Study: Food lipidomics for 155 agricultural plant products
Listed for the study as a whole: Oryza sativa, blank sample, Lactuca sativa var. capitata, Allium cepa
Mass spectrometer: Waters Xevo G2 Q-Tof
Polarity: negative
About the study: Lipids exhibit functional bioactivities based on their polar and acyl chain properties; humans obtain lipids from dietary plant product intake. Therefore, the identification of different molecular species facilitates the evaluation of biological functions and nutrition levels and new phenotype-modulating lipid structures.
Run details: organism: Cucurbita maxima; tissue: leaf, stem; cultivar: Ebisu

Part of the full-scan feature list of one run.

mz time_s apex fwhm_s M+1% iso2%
100.931 477 6.7e2 2 - -
195.810 477 4.7e2 1 - -
158.974 478 4.0e2 9 - -
322.714 478 5.6e2 3 - -
195.813 478 4.3e2 2 - -
694.449 478 5.5e2 3 - -
692.426 478 2.5e2 3 - -
162.842 479 4.1e2 1 - -
938.519 479 2.5e2 2 77 -
1003.843 480 2.7e2 2 - -
320.718 480 5.6e2 1 - -
199.802 480 4.5e2 2 - -
130.040 480 2.3e2 2 - -
123.055 480 2.2e2 2 - -
749.616 481 3.0e2 3 - -
695.475 481 5.4e2 3 - -
672.462 481 3.1e2 2 - -
221.844 481 3.1e2 2 - -
123.058 481 2.3e2 6 - -
694.460 482 3.7e2 3 - -
219.846 482 3.2e2 2 - -
938.541 482 3.1e2 3 - -
160.844 482 2.9e2 2 - -
144.879 482 3.1e2 2 - -
100.932 482 7.3e2 2 - -
139.008 482 3.8e2 1 - -
162.840 482 2.1e2 5 - -
199.803 483 3.6e2 2 - -
127.052 483 2.0e2 4 - -
670.449 483 7.1e2 2 - -
320.716 483 3.4e2 4 - -
672.475 483 3.2e2 2 - -
197.808 483 5.3e2 7 - -
485.283 484 2.7e2 4 - -
732.451 484 4.3e2 2 - -
107.021 484 3.9e2 1 - -
189.862 484 3.1e2 2 - -
134.035 484 2.2e2 4 - -
144.880 484 5.7e2 4 - -
767.415 484 2.9e2 3 - -
146.874 484 2.3e2 2 - -
124.053 484 2.3e2 1 - -
106.040 485 2.5e2 4 - -
800.528 485 2.2e2 3 - -
695.470 485 7.8e2 2 - -
697.486 485 5.5e2 8 - -
158.976 485 2.2e2 2 - -
951.496 486 4.6e2 2 - -
692.440 486 4.4e2 6 - -
1268.945 486 3.2e2 2 30 -
791.407 486 2.6e2 2 - -
952.510 486 7.2e2 1 - -
221.845 486 3.4e2 2 - -
868.615 486 2.9e2 3 - -
226.901 487 2.4e2 2 - -
672.463 487 6.3e2 3 - -
122.031 487 2.3e2 2 - -
219.843 488 4.0e2 5 - -
1004.844 488 2.4e2 2 - -
485.290 489 2.7e2 3 - -
158.980 489 4.2e2 2 - -
142.880 489 2.4e2 3 - -
197.807 490 6.8e2 3 - -
673.482 490 4.1e2 5 - -
160.843 490 3.5e2 2 - -
697.481 490 3.6e2 2 - -
732.453 490 3.4e2 1 - -
162.837 490 2.6e2 2 - -
101.936 490 2.1e2 2 - -
171.945 491 2.2e2 2 - -
221.843 491 3.6e2 3 - -
938.521 491 2.1e2 2 - -
672.470 491 4.4e2 6 - -
320.716 491 3.4e2 4 - -
952.525 491 2.0e2 2 - -
691.427 492 8.2e2 2 - -
324.713 492 2.4e2 3 - -
693.448 492 7.8e2 6 - -
673.471 492 4.6e2 4 - -
146.966 492 3.6e2 3 - -
699.484 492 3.3e2 4 - -
737.446 492 2.4e2 2 - -
112.999 492 3.1e2 2 - -
767.404 492 2.5e2 3 - -
158.974 493 4.3e2 2 - -
142.884 493 2.9e2 4 - -
748.618 493 2.1e2 3 - -
670.447 493 7.7e2 3 - -
694.450 493 6.3e2 1 - -
146.880 493 4.0e2 2 - -
769.437 493 2.6e2 2 - -
197.808 493 6.4e2 5 - -
673.483 493 4.7e2 2 - -
187.940 493 3.8e2 2 - -
938.530 493 3.0e2 2 - -
144.880 494 3.9e2 3 - -
732.437 494 2.1e2 4 - -
697.474 494 4.8e2 3 - -
195.810 495 6.5e2 3 - -
692.433 495 3.0e2 2 - -
187.942 495 2.4e2 3 - -
868.603 495 2.2e2 5 - -
158.973 496 3.2e2 4 - -
106.043 496 7.0e2 1 - -
937.535 496 3.8e2 2 - -
197.809 497 7.9e2 6 - -
672.466 497 4.8e2 5 - -
322.717 497 4.7e2 4 - -
748.611 497 4.1e2 1 - -
953.500 497 2.4e2 1 - -
100.933 497 6.0e2 2 - -
199.806 497 3.7e2 2 - -
696.480 497 2.8e2 2 - -
324.717 497 2.3e2 1 - -
324.711 498 2.8e2 3 - -
564.589 498 3.4e2 5 - -
255.828 498 2.4e2 2 - -
800.537 498 2.3e2 1 - -
563.576 498 8.0e2 5 - -
144.881 498 4.1e2 3 - -
938.536 499 4.0e2 5 - -
691.443 499 4.7e2 2 - -
673.474 499 3.3e2 4 - -
692.432 499 2.8e2 2 - -
195.813 499 5.7e2 4 - -
769.421 499 3.3e2 1 - -
124.050 499 2.6e2 2 - -
137.009 499 2.2e2 1 - -
142.881 499 3.2e2 4 - -
320.718 499 2.9e2 4 - -
951.520 499 2.1e2 2 - -
697.473 500 5.8e2 2 - -
767.415 500 2.2e2 3 - -
134.034 500 2.0e2 4 - -
670.445 500 6.5e2 3 - -
221.840 500 4.2e2 1 - -
124.054 500 3.4e2 3 - -
789.395 500 2.6e2 2 - -
158.975 501 4.3e2 1 - -
134.039 501 3.1e2 3 - -
692.439 501 2.9e2 3 - -
107.023 501 2.2e2 4 - -
322.722 501 2.4e2 3 - -
769.415 501 2.3e2 3 - -
868.604 502 2.1e2 1 - -
124.053 502 3.4e2 4 - -
199.808 502 3.2e2 3 - -
187.941 502 3.3e2 2 - -
219.846 502 3.2e2 2 - -
123.058 502 3.6e2 3 - -
224.901 502 2.7e2 2 - -
732.457 503 2.5e2 2 - -
811.387 503 4.0e2 1 - -
937.530 503 3.6e2 6 - -
693.452 503 7.6e2 4 - -
127.051 503 3.0e2 1 - -
139.007 503 2.5e2 2 - -
696.463 504 4.0e2 2 - -
195.810 504 5.7e2 2 - -
110.038 504 3.3e2 2 - -
106.041 504 2.2e2 3 - -
320.716 504 3.9e2 5 - -
322.719 504 3.9e2 4 - -
694.452 504 3.8e2 2 - -
699.490 504 2.1e2 3 - -
695.468 504 7.3e2 2 - -
144.878 504 4.8e2 2 - -
219.849 504 4.2e2 3 - -
157.933 504 2.3e2 2 - -
137.031 505 2.6e2 2 - -
158.974 505 3.2e2 4 - -
693.440 505 7.8e2 3 - -
100.932 505 5.0e2 4 - -
197.806 505 7.9e2 4 - -
672.482 505 3.9e2 3 - -
673.481 506 3.6e2 2 - -
199.804 506 2.2e2 4 - -
142.883 507 4.6e2 2 - -
937.526 507 4.0e2 1 - -
938.541 507 3.4e2 2 - -
144.881 507 3.2e2 3 - -
1295.989 507 2.1e2 2 - -
754.424 507 7.9e2 2 15 -
672.466 507 5.8e2 2 - -
187.943 507 3.2e2 2 - -
106.041 508 4.7e2 2 - -
691.432 508 8.3e2 5 - -
732.441 508 3.4e2 3 - -
603.598 508 2.4e2 2 - -
767.400 508 2.4e2 2 - -
322.712 508 2.0e2 2 - -
219.852 508 2.6e2 2 - -
199.808 509 2.9e2 1 - -
952.518 510 2.3e2 2 - -
603.610 510 4.2e2 2 - -
692.438 510 3.7e2 4 - -
937.533 510 6.3e2 2 - -
195.813 510 5.4e2 6 - -
951.516 510 4.4e2 2 - -
322.718 510 3.4e2 1 - -
